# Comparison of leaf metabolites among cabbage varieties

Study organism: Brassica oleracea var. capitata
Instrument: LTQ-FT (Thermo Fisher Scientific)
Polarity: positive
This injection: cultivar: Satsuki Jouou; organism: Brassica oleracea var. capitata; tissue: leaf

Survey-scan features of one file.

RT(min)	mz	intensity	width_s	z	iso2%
1.51	235.180	1.8e5	12	-	-
1.51	376.038	6.8e4	18	-	-
1.75	308.001	4.6e5	8	-	-
1.75	235.180	2.2e5	16	-	-
1.75	376.038	8.4e4	10	-	-
1.99	235.180	1.2e5	7	-	-
2.10	376.038	9.3e4	20	-	-
2.13	308.001	5.4e5	11	1	-
2.25	308.000	7.1e5	17	-	-
2.29	307.998	8.5e4	10	-	-
2.38	810.417	8.8e5	15	2	-
2.38	309.997	5.9e5	17	1	31
2.38	235.180	3.1e5	32	1	-
2.38	376.038	1.2e5	17	1	89
2.38	611.288	1.1e5	23	1	-
2.38	309.004	1.0e5	18	1	97
2.38	540.613	9.3e4	7	3	-
2.38	818.415	8.1e4	9	2	-
2.38	265.954	7.2e4	17	-	-
2.38	267.951	5.9e4	13	-	-
2.38	625.276	5.7e4	23	1	-
2.54	308.001	6.6e5	17	-	-
2.54	1101.699	3.9e5	17	1	22
2.54	609.257	2.3e5	8	1	7
2.54	810.373	1.7e5	8	2	-
2.54	609.269	1.4e5	10	-	-
2.54	810.399	1.3e5	23	2	-
2.54	376.038	1.0e5	10	-	-
2.54	307.994	9.7e4	8	1	95
2.54	235.179	7.4e4	10	1	-
2.54	265.954	7.3e4	8	-	-
2.54	267.951	5.9e4	8	-	-
2.54	1115.053	5.2e4	8	-	-
2.87	235.180	1.5e5	14	-	-
3.02	378.035	6.0e4	12	-	-
3.05	810.416	5.2e5	9	2	-
3.05	311.995	1.3e5	12	1	13
3.05	810.375	1.1e5	7	2	-
3.05	810.400	1.1e5	7	2	-
3.05	307.997	8.9e4	7	1	101
3.05	307.994	6.6e4	7	1	99
3.22	235.180	2.6e5	35	-	-
3.22	376.038	9.7e4	32	-	-
3.22	378.035	9.3e4	18	1	26
3.22	311.001	7.6e4	16	1	-
3.22	309.004	7.6e4	6	-	-
3.55	311.995	5.4e4	16	-	-
3.73	311.995	5.6e4	17	-	-
3.93	810.417	9.2e5	8	2	-
3.93	308.001	7.3e5	8	1	82
3.93	235.180	3.0e5	28	1	-
3.93	378.035	1.1e5	14	-	-
3.93	311.001	9.3e4	8	-	-
3.93	818.415	9.2e4	8	2	-
3.93	540.613	7.9e4	8	3	-
3.93	265.954	6.6e4	8	-	-
3.93	267.951	6.5e4	8	-	-
3.93	609.238	5.3e4	8	1	-
4.36	235.180	1.7e5	20	-	-
4.36	311.995	7.1e4	9	-	-
4.41	378.035	6.5e4	23	-	-
4.60	376.038	8.4e4	9	-	-
4.64	609.269	5.2e4	16	-	-
4.71	309.997	7.2e5	10	1	30
4.71	376.038	1.4e5	12	-	-
4.71	810.900	1.2e5	10	1	-
4.71	540.612	9.5e4	9	3	-
4.71	267.951	7.4e4	7	-	-
4.71	811.401	5.2e4	10	-	-
4.80	235.180	1.8e5	10	-	-
4.90	1101.702	6.2e5	9	1	22
4.90	609.259	3.5e5	9	1	5
4.90	810.375	2.5e5	9	2	-
4.90	376.038	2.1e5	7	1	98
4.90	540.612	2.0e5	5	3	-
4.90	265.954	1.4e5	8	-	-
4.90	818.416	1.4e5	9	2	-
4.90	810.437	1.3e5	9	2	-
4.90	307.994	1.2e5	7	1	86
4.90	609.239	1.0e5	9	1	-
4.90	1217.558	9.2e4	9	1	19
4.90	1118.727	8.4e4	9	1	14
4.90	810.455	6.4e4	9	2	-
4.90	641.272	6.0e4	9	-	-
4.90	1360.763	5.7e4	9	2	-
4.90	308.006	5.5e4	9	1	16
4.90	380.032	5.5e4	8	-	-
4.93	609.281	3.5e6	9	1	5
4.93	810.418	1.6e6	9	2	-
4.93	308.001	1.5e6	9	1	84
4.93	311.995	3.5e5	9	1	7
4.93	810.400	2.6e5	7	2	-
4.93	267.951	1.4e5	7	-	-
4.93	625.277	8.9e4	9	1	-
4.95	308.004	1.2e5	7	1	76
4.95	265.954	9.4e4	7	-	-
4.95	236.184	7.2e4	29	-	-
5.49	609.280	2.5e6	10	1	5
5.49	810.416	9.9e5	10	2	-
5.49	308.001	8.9e5	10	1	87
5.49	1101.698	4.1e5	8	1	24
5.49	235.180	3.6e5	14	1	-
5.49	609.258	3.3e5	8	1	6
5.49	311.995	2.6e5	8	1	8
5.49	810.399	2.5e5	8	2	-
5.49	810.374	2.4e5	8	2	-
5.49	307.998	1.8e5	8	1	85
5.49	307.994	1.3e5	8	1	86
5.49	376.038	1.3e5	12	-	-
5.49	378.035	1.3e5	17	-	-
5.49	311.001	1.2e5	10	1	31
5.49	540.612	1.1e5	5	3	-
5.49	818.413	1.1e5	10	2	-
5.49	309.004	1.1e5	10	-	-
5.49	265.954	9.5e4	6	-	-
5.49	235.179	9.0e4	8	1	-
5.49	267.951	8.0e4	12	-	-
5.49	625.276	7.7e4	8	1	-
5.49	235.176	5.4e4	8	-	-
5.67	308.002	1.7e5	9	-	-
5.70	811.921	6.1e4	12	-	-
5.73	309.997	3.5e5	12	1	6
5.73	810.900	6.5e4	12	1	-
5.73	810.875	5.8e4	12	-	-
6.05	309.997	1.6e5	17	-	-
6.15	378.040	7.8e5	15	-	-
6.15	609.267	1.3e5	20	-	-
6.15	376.041	8.8e4	12	-	-
6.20	381.079	2.2e5	6	-	-
6.25	727.225	6.7e4	7	-	-
6.27	325.117	2.8e5	10	-	-
6.27	427.095	1.8e5	7	-	-
6.27	325.120	1.0e5	10	-	-
6.27	556.167	7.5e4	7	-	-
6.30	378.035	1.8e5	17	-	-
6.30	147.076	5.2e4	17	-	-
6.32	235.180	9.7e4	19	-	-
6.35	381.079	3.5e5	28	1	-
6.35	494.153	2.1e5	15	1	-
6.35	381.070	5.5e4	28	-	-
6.38	276.119	5.4e5	9	-	-
6.38	618.235	4.8e5	9	1	-
6.38	276.117	1.3e5	9	-	-
6.38	276.114	7.2e4	9	-	-
6.38	836.269	5.9e4	6	-	-
6.38	724.198	5.2e4	8	-	-
6.40	1065.310	5.7e4	16	-	-
6.40	364.269	5.2e4	12	-	-
6.43	458.186	1.1e6	7	1	-
6.43	458.182	1.8e5	9	-	-
6.43	458.173	1.7e5	9	1	-
6.43	157.097	1.5e5	7	-	-
6.43	800.303	1.4e5	9	-	-
6.43	1142.418	9.7e4	7	-	-
6.43	361.153	7.3e4	10	-	-
6.43	343.123	6.6e4	10	-	-
6.47	360.146	7.5e4	23	-	-
6.47	360.141	6.4e4	25	-	-
6.47	684.255	5.4e4	7	-	-
6.50	490.176	2.6e5	13	1	-
6.50	1044.382	1.3e5	13	1	-
6.50	685.239	1.1e5	13	-	-
6.52	360.150	5.0e5	25	1	-
6.52	504.192	3.7e5	7	1	-
6.52	264.071	3.2e5	13	-	-
6.52	702.266	2.9e5	18	1	-
6.52	723.195	2.0e5	21	-	-
6.52	264.070	6.0e4	15	-	-
6.55	489.192	1.1e5	21	1	-
6.55	606.187	7.4e4	8	-	-
6.55	382.082	6.7e4	11	-	-
6.55	677.179	6.2e4	8	-	-
6.59	325.113	1.9e5	13	-	-
6.59	623.214	6.2e4	9	-	-
6.62	380.032	8.0e4	23	-	-
6.65	522.202	2.1e5	8	1	-
6.65	543.132	1.2e5	8	1	-
6.65	361.154	6.0e4	10	-	-
6.71	609.280	3.6e5	22	-	-
6.71	810.415	9.6e4	18	2	-
6.73	263.016	1.2e5	11	-	-
6.76	242.087	1.3e5	15	-	-
6.83	441.066	6.8e5	7	-	-
6.86	424.040	1.6e6	7	-	-
6.86	344.083	9.1e5	7	-	-
6.86	438.055	4.0e5	7	-	-
6.90	541.118	1.3e6	6	1	11
6.90	555.134	1.0e6	6	-	-
6.90	731.123	1.6e5	6	-	-
6.90	263.087	9.4e4	6	-	-
6.90	308.089	8.5e4	9	-	-
6.90	280.085	6.1e4	13	-	-
6.92	249.122	1.5e5	5	-	-
6.92	342.139	1.4e5	7	-	-
6.92	159.111	1.3e5	7	-	-
6.92	159.112	1.2e5	9	-	-
6.92	1495.720	8.6e4	9	-	-
6.92	555.125	7.2e4	7	-	-
6.96	249.127	5.4e5	9	-	-
7.01	460.202	6.2e4	13	-	-
7.14	360.149	5.7e4	9	-	-
7.38	380.032	9.2e4	173	-	-
7.41	235.180	1.8e5	44	1	-
7.41	360.150	8.2e4	52	1	-
7.41	376.029	5.9e4	213	-	-
7.59	377.041	6.3e4	310	-	-
7.78	210.060	7.5e4	17	-	-
7.84	235.180	1.6e5	16	-	-
7.95	210.061	1.2e5	14	1	-
8.13	210.061	1.0e5	27	-	-
8.33	235.180	1.4e5	31	-	-
8.45	235.180	1.4e5	21	-	-
9.10	235.180	1.5e5	64	-	-
9.26	1118.721	8.2e4	291	-	-
10.02	308.091	1.0e6	6	1	-
10.02	308.088	2.3e5	6	1	-
10.02	308.084	1.8e5	6	-	-
10.02	438.055	1.4e5	6	-	-
10.02	455.082	1.3e5	7	-	-
10.08	377.068	2.9e5	7	-	-
10.08	394.094	5.5e4	5	-	-
10.24	210.061	2.0e5	11	-	-
10.24	437.972	7.7e4	14	-	-
10.24	438.980	6.4e4	18	-	-
10.27	402.087	1.0e5	14	1	-
10.30	380.032	8.7e4	147	1	13
10.84	259.092	7.1e4	11	-	-
10.84	171.076	5.7e4	15	-	-
11.27	307.083	1.3e5	17	2	-
11.27	613.159	8.8e4	17	1	-
11.62	173.128	8.1e4	9	-	-
11.74	173.128	1.1e5	16	-	-
12.05	263.143	2.3e5	11	-	-
12.05	174.131	5.8e4	10	-	-
12.08	173.129	6.6e4	16	-	-
12.08	380.300	5.5e4	13	-	-
12.11	173.128	5.4e5	11	1	-
12.11	173.126	1.2e5	13	-	-
12.11	1232.788	5.8e4	15	1	-
12.11	810.398	5.4e4	30	-	-
12.15	263.142	5.1e5	14	1	-
12.15	263.140	1.3e5	13	-	-
12.15	263.137	9.1e4	13	-	-
12.18	223.107	8.1e4	5	-	-
12.21	313.119	6.3e4	8	-	-
12.23	313.121	2.1e5	7	-	-
12.23	332.116	6.3e4	7	-	-
12.26	282.137	6.5e4	13	-	-
12.29	235.180	1.8e5	23	-	-
12.49	173.128	5.0e5	7	1	-
12.49	173.126	1.1e5	10	-	-
12.49	164.074	7.5e4	7	-	-
12.52	384.222	1.3e5	10	-	-
12.52	173.127	9.3e4	12	-	-
12.59	235.180	1.3e5	10	-	-
12.76	235.180	1.7e5	17	-	-
12.81	323.069	1.7e5	9	-	-
12.81	645.131	1.0e5	9	-	-
12.98	798.287	7.4e4	10	1	-
12.98	781.260	7.1e4	10	1	-
13.04	235.180	1.7e5	18	1	-
13.14	391.084	1.5e5	11	-	-
13.14	294.100	5.3e4	8	-	-
13.66	469.353	5.4e4	89	-	-
13.74	325.139	1.2e6	9	1	-
13.74	325.136	2.3e5	9	1	-
13.74	325.132	1.5e5	9	1	-
14.09	235.180	2.0e5	66	-	-
14.28	235.180	2.0e5	24	1	-
14.37	379.038	5.4e4	46	-	-
14.54	482.089	8.4e4	15	-	-
14.62	207.112	4.3e5	10	1	-
14.62	630.141	1.1e5	17	1	-
14.62	207.109	6.7e4	8	-	-
14.65	166.086	5.1e5	7	1	-
14.65	311.142	2.5e5	7	1	-
14.65	166.084	8.2e4	8	1	-
14.65	311.140	6.3e4	13	-	-
14.67	207.113	8.7e5	6	1	-
14.67	207.110	1.5e5	8	-	-
14.67	166.085	1.1e5	8	1	-
14.67	609.256	7.2e4	422	-	-
14.67	1266.773	5.7e4	15	1	-
14.70	166.086	6.2e5	6	1	-
14.70	166.087	9.3e4	6	1	-
14.72	207.113	5.0e5	9	1	-
14.72	207.115	6.8e4	6	-	-
14.75	659.913	6.3e4	9	-	-
14.80	471.103	2.9e5	11	1	13
14.80	482.089	1.9e5	9	1	-
14.80	660.113	5.7e4	9	-	-
14.83	385.106	1.4e5	9	-	-
14.83	380.032	1.0e5	155	-	-
14.87	235.180	2.0e5	26	-	-
14.94	429.132	1.3e5	11	1	-
15.24	354.078	5.9e5	12	1	11
15.24	354.075	1.1e5	12	-	-
15.24	354.070	9.6e4	10	1	9
15.38	235.180	2.1e5	30	-	-
15.38	472.216	7.7e4	13	-	-
15.48	472.217	2.1e5	9	1	-
15.59	379.038	5.8e4	81	-	-
15.75	485.119	7.3e4	7	-	-
15.91	810.916	1.6e5	409	-	-
16.00	235.180	2.4e5	44	-	-
16.10	392.148	6.1e4	13	-	-
16.40	796.888	1.1e5	7	-	-
16.40	797.139	9.6e4	7	-	-
16.47	235.180	2.6e5	35	-	-
16.47	379.038	6.0e4	44	1	45
16.50	448.194	1.3e5	9	1	-
16.50	380.032	1.2e5	101	1	-
16.50	377.041	8.1e4	318	-	-
16.59	355.102	9.7e5	14	1	2
16.59	355.099	1.6e5	14	-	-
16.59	726.224	1.4e5	10	1	-
16.59	355.094	1.3e5	14	1	-
16.59	372.128	7.6e4	10	1	-
16.76	1118.721	1.3e5	147	1	-
16.85	540.612	5.6e4	20	3	-
16.92	810.415	2.0e5	409	-	-
17.01	354.191	9.2e4	10	-	-
17.04	205.096	2.2e5	12	1	-
17.04	380.032	1.2e5	59	-	-
17.09	205.094	8.8e4	10	1	-
17.09	449.067	5.9e4	8	-	-
17.09	379.038	5.4e4	14	-	-
17.09	246.122	5.2e4	10	-	-
17.12	205.097	4.7e5	8	1	-
17.12	246.124	2.2e5	10	1	-
17.12	857.248	2.1e5	8	1	-
17.12	670.184	1.9e5	12	1	-
17.14	653.158	7.0e5	10	1	7
17.14	653.130	9.3e4	10	1	-
17.17	1021.262	7.2e4	9	1	-
17.20	369.111	8.1e5	12	1	5
17.20	466.095	7.4e5	16	1	11
17.20	817.173	3.7e5	12	1	10
17.20	1101.696	2.3e5	14	1	23
17.20	369.108	1.7e5	12	1	23
17.20	449.068	1.7e5	10	1	-
17.20	369.102	1.4e5	12	1	28
17.20	914.156	1.3e5	12	1	12
17.20	834.200	8.2e4	12	1	-
17.20	817.130	6.4e4	12	1	-
17.20	817.156	6.3e4	9	1	-
17.20	897.129	5.8e4	9	-	-
17.23	483.121	1.7e5	20	1	-
17.23	931.183	1.0e5	12	1	-
17.53	235.180	2.6e5	60	-	-
17.57	566.207	3.7e5	12	1	-
17.68	702.296	1.4e5	11	-	-
17.71	319.151	8.0e4	9	-	-
17.71	236.184	5.6e4	90	-	-
17.93	235.180	2.6e5	19	1	-
18.15	407.105	9.3e4	8	1	-
18.22	386.051	7.4e5	10	1	13
18.22	386.047	1.3e5	10	1	78
18.22	386.041	1.0e5	10	1	19
18.33	339.107	4.5e5	12	1	-
18.33	339.104	9.4e4	12	-	-
18.33	339.100	6.7e4	12	1	-
18.36	355.102	1.4e5	12	1	-
18.36	340.110	9.2e4	17	-	-
18.44	380.032	1.2e5	112	-	-
18.44	441.099	1.0e5	11	-	-
18.44	344.116	6.6e4	11	-	-
18.48	318.156	2.1e5	10	1	-
18.57	700.281	9.9e4	7	-	-
18.62	399.119	1.5e5	19	1	22
18.68	399.122	8.9e5	10	1	4
18.68	496.105	8.4e5	13	1	14
18.68	877.194	2.4e5	8	1	10
18.68	974.177	1.5e5	8	1	-
18.68	479.079	1.4e5	13	1	-
18.68	513.132	1.4e5	13	1	14
18.68	991.204	9.2e4	10	1	-
18.68	1087.353	6.2e4	13	1	-
18.92	457.127	5.9e4	12	-	-
18.95	369.118	7.8e4	9	-	-
18.98	613.126	1.8e5	8	-	-
19.17	378.035	4.1e5	750	-	-
19.17	235.180	2.8e5	69	-	-
19.17	476.227	1.6e5	11	1	-
19.17	663.213	9.1e4	6	-	-
19.27	235.180	2.9e5	13	-	-
19.27	379.038	6.6e4	212	-	-
19.33	404.155	4.9e5	11	1	-
19.33	790.276	2.5e5	10	1	-
19.33	225.076	9.2e4	8	-	-
19.33	773.249	6.4e4	10	-	-
19.33	404.151	6.3e4	10	-	-
19.37	310.165	1.3e6	11	1	2
19.37	556.105	3.5e5	8	1	-
19.37	310.162	2.3e5	11	1	10
19.37	310.158	1.9e5	11	1	-
19.46	387.201	3.3e5	9	1	-
19.46	387.197	6.0e4	9	-	-
19.46	404.227	5.6e4	5	-	-
19.56	235.180	3.0e5	19	-	-
